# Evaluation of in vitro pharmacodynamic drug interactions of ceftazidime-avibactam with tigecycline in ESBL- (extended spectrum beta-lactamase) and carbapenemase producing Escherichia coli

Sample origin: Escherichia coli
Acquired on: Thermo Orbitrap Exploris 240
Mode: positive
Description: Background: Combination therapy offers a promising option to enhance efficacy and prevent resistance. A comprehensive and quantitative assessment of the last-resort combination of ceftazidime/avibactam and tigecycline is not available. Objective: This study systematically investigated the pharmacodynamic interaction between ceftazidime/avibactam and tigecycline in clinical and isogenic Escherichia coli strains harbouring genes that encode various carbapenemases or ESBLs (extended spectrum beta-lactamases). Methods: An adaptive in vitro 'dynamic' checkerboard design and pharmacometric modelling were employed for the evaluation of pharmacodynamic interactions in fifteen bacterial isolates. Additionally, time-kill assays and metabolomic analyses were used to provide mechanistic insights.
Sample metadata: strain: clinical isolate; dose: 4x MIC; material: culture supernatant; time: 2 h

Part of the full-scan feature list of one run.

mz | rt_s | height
333.2164 | 86 | 6.2e5
340.2227 | 87 | 5.1e6
304.2995 | 87 | 3.8e6
341.2068 | 87 | 5.8e5
370.2697 | 88 | 3.5e6
297.2169 | 88 | 1.7e6
252.1474 | 88 | 9.7e5
380.2541 | 88 | 6.1e5
327.1911 | 89 | 1.1e6
359.2173 | 89 | 8.9e5
388.2538 | 89 | 8.3e5
432.2800 | 89 | 8.2e5
476.3058 | 89 | 7.8e5
400.2803 | 89 | 6.7e5
154.0861 | 89 | 4.3e6
301.2119 | 89 | 3.3e6
283.1748 | 89 | 1.4e6
344.2276 | 89 | 1.2e6
300.2013 | 89 | 9.9e5
365.1569 | 90 | 8.5e5
305.1568 | 90 | 8.5e5
321.1306 | 90 | 6.9e5
356.2541 | 91 | 4.0e6
195.1126 | 91 | 2.1e6
365.1857 | 91 | 1.8e6
467.3224 | 91 | 1.8e6
239.1488 | 91 | 1.2e6
344.2436 | 91 | 1.0e6
147.1126 | 91 | 8.2e5
386.2646 | 91 | 6.5e5
368.2541 | 92 | 6.3e6
144.1017 | 92 | 4.8e6
331.2013 | 92 | 4.3e6
287.1963 | 92 | 3.8e6
325.1754 | 92 | 2.0e6
363.2275 | 92 | 1.5e6
112.1119 | 92 | 1.1e6
357.2017 | 92 | 9.5e5
349.2118 | 92 | 9.4e5
335.1963 | 92 | 7.0e5
388.2226 | 92 | 5.7e5
192.1018 | 93 | 6.5e6
191.1541 | 93 | 6.0e6
243.1702 | 93 | 3.8e6
202.0861 | 93 | 2.5e6
273.1807 | 93 | 1.9e6
311.1599 | 93 | 1.7e6
453.3068 | 93 | 1.7e6
359.1598 | 93 | 1.5e6
312.1915 | 93 | 1.5e6
294.1809 | 93 | 1.4e6
402.2384 | 93 | 1.1e6
181.1334 | 93 | 1.0e6
343.1860 | 93 | 1.0e6
372.2491 | 93 | 9.2e5
339.1701 | 93 | 8.4e5
324.1915 | 93 | 8.0e5
397.2117 | 93 | 7.7e5
391.1861 | 93 | 6.4e5
179.1541 | 93 | 5.9e5
261.1231 | 94 | 4.5e6
213.1232 | 94 | 3.9e6
370.2333 | 94 | 1.4e6
239.1388 | 94 | 1.2e6
167.0813 | 94 | 7.9e5
392.2156 | 94 | 6.5e5
384.2490 | 94 | 5.8e5
151.1228 | 95 | 6.7e6
230.2476 | 95 | 1.7e6
163.1228 | 95 | 1.4e6
106.0497 | 95 | 7.4e5
246.2425 | 96 | 5.6e6
243.1490 | 96 | 2.1e6
120.0653 | 96 | 1.6e6
171.1126 | 96 | 9.3e5
373.1965 | 96 | 8.7e5
86.0599 | 96 | 8.4e5
170.1174 | 98 | 2.2e6
603.3591 | 98 | 1.9e6
280.1653 | 98 | 1.6e6
381.1628 | 98 | 1.2e6
397.1367 | 98 | 8.7e5
271.1650 | 99 | 4.3e6
515.3433 | 99 | 1.9e6
329.2068 | 99 | 1.8e6
501.3278 | 99 | 1.6e6
359.2173 | 99 | 1.4e6
293.1468 | 99 | 1.0e6
341.1704 | 99 | 7.6e5
603.3954 | 99 | 7.4e5
340.2228 | 100 | 4.9e6
257.1494 | 100 | 4.6e6
358.2333 | 100 | 2.4e6
416.2388 | 100 | 2.1e6
363.1912 | 100 | 1.4e6
169.0970 | 100 | 1.1e6
228.1228 | 100 | 1.0e6
279.1324 | 100 | 7.9e5
501.2913 | 100 | 6.3e5
437.2756 | 100 | 5.9e5
344.2177 | 101 | 5.8e6
552.3384 | 101 | 4.7e6
343.1862 | 101 | 4.5e6
315.1911 | 101 | 4.0e6
345.2017 | 101 | 3.5e6
414.2596 | 101 | 2.8e6
293.1493 | 101 | 2.6e6
402.2232 | 101 | 2.6e6
158.1174 | 101 | 2.5e6
349.1754 | 101 | 2.3e6
305.1488 | 101 | 2.1e6
411.2599 | 101 | 2.1e6
400.2440 | 101 | 1.9e6
172.0967 | 101 | 1.8e6
362.1740 | 101 | 1.7e6
337.1755 | 101 | 1.6e6
313.1755 | 101 | 1.6e6
329.1704 | 101 | 1.4e6
420.2489 | 101 | 1.4e6
325.1754 | 101 | 1.4e6
285.1805 | 101 | 1.3e6
404.2178 | 101 | 1.3e6
331.1861 | 101 | 1.3e6
385.2442 | 101 | 1.3e6
214.1072 | 101 | 1.2e6
430.2543 | 101 | 1.1e6
442.2544 | 101 | 1.1e6
323.1599 | 101 | 1.1e6
140.0704 | 101 | 1.0e6
402.2384 | 101 | 9.3e5
212.0916 | 101 | 8.8e5
425.2755 | 101 | 8.6e5
398.2284 | 101 | 8.5e5
129.1020 | 101 | 8.1e5
372.1916 | 101 | 7.7e5
354.2020 | 101 | 7.6e5
298.1759 | 101 | 7.6e5
378.2006 | 101 | 7.2e5
471.2807 | 101 | 7.1e5
353.1702 | 101 | 6.4e5
450.2230 | 101 | 6.4e5
464.2386 | 101 | 6.4e5
310.1761 | 101 | 6.3e5
284.1603 | 101 | 6.2e5
418.1982 | 101 | 6.0e5
166.0861 | 101 | 6.9e6
360.1914 | 101 | 6.6e6
225.1232 | 101 | 6.0e6
324.1914 | 101 | 5.8e6
295.1108 | 101 | 5.8e6
247.1109 | 101 | 5.5e6
211.1076 | 101 | 5.5e6
484.2648 | 101 | 5.2e6
291.1336 | 101 | 5.0e6
328.1864 | 101 | 4.8e6
72.0806 | 101 | 4.7e6
183.0915 | 101 | 4.5e6
201.1232 | 101 | 4.1e6
485.2595 | 101 | 4.1e6
390.2021 | 101 | 4.1e6
183.1126 | 101 | 4.0e6
618.3124 | 101 | 3.9e6
261.0902 | 101 | 3.5e6
229.1181 | 101 | 3.2e6
150.0582 | 101 | 3.1e6
244.1370 | 101 | 2.9e6
338.2071 | 101 | 2.7e6
290.1132 | 101 | 2.6e6
424.2440 | 101 | 2.4e6
468.2337 | 101 | 2.3e6
298.1183 | 101 | 2.3e6
277.1545 | 101 | 2.3e6
301.1754 | 101 | 2.2e6
288.1915 | 101 | 2.1e6
377.1704 | 101 | 2.0e6
371.2285 | 101 | 2.0e6
242.1497 | 101 | 2.0e6
208.0966 | 101 | 1.9e6
570.3490 | 101 | 1.9e6
326.1707 | 101 | 1.8e6
365.1704 | 101 | 1.7e6
378.1480 | 101 | 1.6e6
570.3127 | 101 | 1.6e6
372.2125 | 101 | 1.6e6
346.1761 | 101 | 1.6e6
408.2125 | 101 | 1.5e6
699.4639 | 101 | 1.5e6
364.1841 | 101 | 1.5e6
330.2020 | 101 | 1.5e6
228.1340 | 101 | 1.4e6
219.1490 | 101 | 1.3e6
311.1388 | 101 | 1.3e6
233.0952 | 101 | 1.2e6
287.1600 | 101 | 1.2e6
167.0813 | 101 | 1.2e6
568.2969 | 101 | 1.1e6
592.3448 | 101 | 1.0e6
399.2233 | 101 | 9.8e5
228.4174 | 101 | 9.6e5
380.1581 | 101 | 9.4e5
254.1498 | 101 | 9.0e5
84.0429 | 101 | 8.9e5
406.2333 | 101 | 8.6e5
657.4176 | 101 | 8.4e5
310.2124 | 101 | 8.0e5
317.1702 | 101 | 7.8e5
216.1422 | 101 | 7.5e5
337.2230 | 101 | 7.4e5
182.0810 | 101 | 7.2e5
468.2812 | 101 | 7.1e5
76.0392 | 101 | 6.9e5
478.2540 | 101 | 6.9e5
308.1604 | 101 | 6.8e5
412.2227 | 102 | 7.3e6
620.3645 | 102 | 4.5e6
683.4328 | 102 | 2.7e6
572.3647 | 102 | 2.4e6
669.4172 | 102 | 2.3e6
600.3960 | 102 | 2.1e6
782.5008 | 102 | 2.1e6
126.0548 | 102 | 2.0e6
443.3226 | 102 | 1.9e6
685.4490 | 102 | 1.8e6
455.3223 | 102 | 1.8e6
60.0443 | 102 | 1.4e6
235.1075 | 102 | 1.4e6
189.1021 | 102 | 1.3e6
618.3513 | 102 | 1.2e6
187.1075 | 102 | 1.0e6
249.1595 | 102 | 8.1e5
185.0919 | 103 | 6.1e6
489.2736 | 103 | 4.9e6
552.3748 | 103 | 1.5e6
482.2970 | 103 | 1.2e6
452.2767 | 103 | 1.1e6
227.1025 | 104 | 5.0e6
209.0919 | 104 | 3.1e6
686.4881 | 104 | 1.7e6
784.5533 | 104 | 1.6e6
169.1334 | 104 | 8.6e5
303.1547 | 104 | 7.8e5
383.2286 | 104 | 6.7e5
245.1746 | 104 | 5.9e5
441.3255 | 104 | 5.6e5
406.1969 | 105 | 4.3e6
382.1394 | 105 | 3.7e6
195.1126 | 105 | 1.4e6
220.1178 | 105 | 1.0e6
650.3750 | 105 | 9.9e5
226.1185 | 105 | 9.1e5
364.1287 | 105 | 8.8e5
626.3169 | 105 | 6.9e5
263.1498 | 105 | 6.7e5
369.1653 | 106 | 1.5e6
245.1923 | 106 | 1.3e6
655.4378 | 106 | 1.0e6
385.1966 | 107 | 7.0e6
290.1132 | 107 | 2.4e6
768.5214 | 107 | 1.8e6
782.5371 | 107 | 1.8e6
629.3742 | 107 | 1.5e6
881.6055 | 107 | 1.2e6
129.0657 | 107 | 1.0e6
351.1548 | 107 | 8.6e5
615.3587 | 107 | 7.0e5
573.3486 | 107 | 6.4e5
560.4009 | 108 | 1.3e6
604.3365 | 109 | 2.0e6
516.3388 | 109 | 9.1e5
245.1283 | 109 | 7.8e5
176.0916 | 109 | 7.0e5
175.1075 | 109 | 6.9e5
158.0810 | 109 | 6.0e5
360.1585 | 110 | 4.9e6
272.1603 | 110 | 3.4e6
192.1018 | 110 | 1.5e6
643.4380 | 110 | 1.3e6
167.1177 | 110 | 9.3e5
483.2599 | 110 | 6.7e5
227.0814 | 111 | 1.7e6
459.2598 | 111 | 1.4e6
419.1811 | 111 | 1.3e6
602.2846 | 111 | 1.2e6
179.1177 | 111 | 1.1e6
125.1071 | 111 | 6.2e5
663.3587 | 111 | 5.9e5
489.2737 | 112 | 1.7e6
122.0729 | 112 | 1.0e6
267.1703 | 112 | 7.0e5
667.4013 | 112 | 6.2e5
137.1072 | 113 | 2.1e6
101.1072 | 113 | 1.8e6
378.1485 | 113 | 9.6e5
251.1430 | 113 | 9.0e5
756.5217 | 113 | 8.1e5
350.2065 | 113 | 7.0e5
473.2753 | 114 | 2.4e6
195.0763 | 114 | 1.7e6
149.1072 | 114 | 1.1e6
492.2894 | 114 | 8.2e5
510.3280 | 114 | 1.8e6
323.1388 | 114 | 1.8e6
463.2886 | 114 | 1.7e6
171.1490 | 114 | 1.3e6
400.2553 | 114 | 1.3e6
212.1028 | 114 | 1.2e6
691.4493 | 114 | 1.1e6
479.2626 | 114 | 9.9e5
423.2598 | 114 | 6.4e5
320.1238 | 115 | 5.6e6
122.0963 | 115 | 5.0e6
105.0697 | 115 | 4.6e6
302.1132 | 115 | 1.8e6
245.1494 | 116 | 6.1e6
487.3121 | 116 | 1.5e6
507.2420 | 116 | 1.4e6
582.3122 | 116 | 1.3e6
378.2383 | 116 | 1.1e6
473.2965 | 116 | 1.1e6
564.3018 | 116 | 7.7e5
521.2962 | 116 | 7.0e5
133.0316 | 116 | 7.0e5
434.2392 | 116 | 6.3e5
631.4377 | 116 | 6.0e5
227.1025 | 117 | 3.9e6
199.1439 | 117 | 2.8e6
590.3294 | 117 | 1.2e6
681.4173 | 117 | 9.1e5
519.2444 | 117 | 8.7e5
558.3493 | 117 | 6.7e5
403.1497 | 117 | 6.4e5
613.3908 | 117 | 6.4e5
198.1317 | 117 | 6.4e5
469.2287 | 117 | 5.9e5
584.3645 | 118 | 5.1e6
340.1864 | 118 | 4.1e6
120.0806 | 118 | 1.6e6
251.1581 | 118 | 9.7e5
305.1705 | 118 | 9.0e5
175.0864 | 118 | 7.7e5
201.1596 | 118 | 7.3e5
228.4185 | 118 | 6.8e5
244.2018 | 118 | 6.0e5
346.1428 | 120 | 9.2e5
471.2445 | 121 | 2.5e6
586.3807 | 121 | 2.1e6
226.1185 | 122 | 9.3e5
324.2026 | 122 | 6.2e5
298.1758 | 122 | 6.0e5
273.1267 | 123 | 1.6e6
120.0806 | 123 | 1.6e6
371.2072 | 123 | 8.0e5
390.1771 | 123 | 5.9e5
585.4327 | 123 | 5.6e5
323.1388 | 124 | 1.7e6
440.1812 | 124 | 1.5e6
326.2435 | 124 | 7.9e5
76.3894 | 124 | 7.7e5
97.0759 | 124 | 7.5e5
215.1388 | 125 | 6.4e6
671.4693 | 125 | 4.6e6
366.2359 | 125 | 3.6e6
382.2100 | 125 | 2.9e6
719.4691 | 125 | 1.4e6
314.1709 | 125 | 9.0e5
130.0861 | 125 | 7.7e5
247.1110 | 125 | 7.4e5
339.1660 | 125 | 5.9e5
199.1804 | 126 | 6.8e6
588.4323 | 126 | 5.3e6
659.4694 | 126 | 5.0e6
293.1130 | 126 | 4.0e6
709.4823 | 126 | 3.2e6
86.0948 | 126 | 2.6e6
251.1413 | 126 | 9.5e5
337.1948 | 126 | 7.8e5
725.4564 | 126 | 6.6e5
86.0641 | 126 | 6.4e5
608.4006 | 126 | 5.8e5
574.4170 | 127 | 5.9e6
345.2514 | 127 | 2.9e6
165.1021 | 127 | 1.6e6
622.4164 | 127 | 1.5e6
443.2496 | 127 | 7.5e5
87.0996 | 127 | 6.5e5
606.3865 | 127 | 6.4e5
679.4373 | 127 | 5.9e5
213.1596 | 127 | 6.8e6
185.1647 | 127 | 3.5e6
344.2416 | 127 | 1.9e6
309.1806 | 127 | 6.0e5
707.4667 | 129 | 1.5e6
135.0915 | 129 | 1.1e6
269.1858 | 129 | 1.1e6
212.1028 | 129 | 1.1e6
123.0915 | 129 | 9.3e5
302.2071 | 129 | 8.2e5
714.4272 | 129 | 6.7e5
342.2246 | 130 | 2.0e6
342.2274 | 130 | 1.6e6
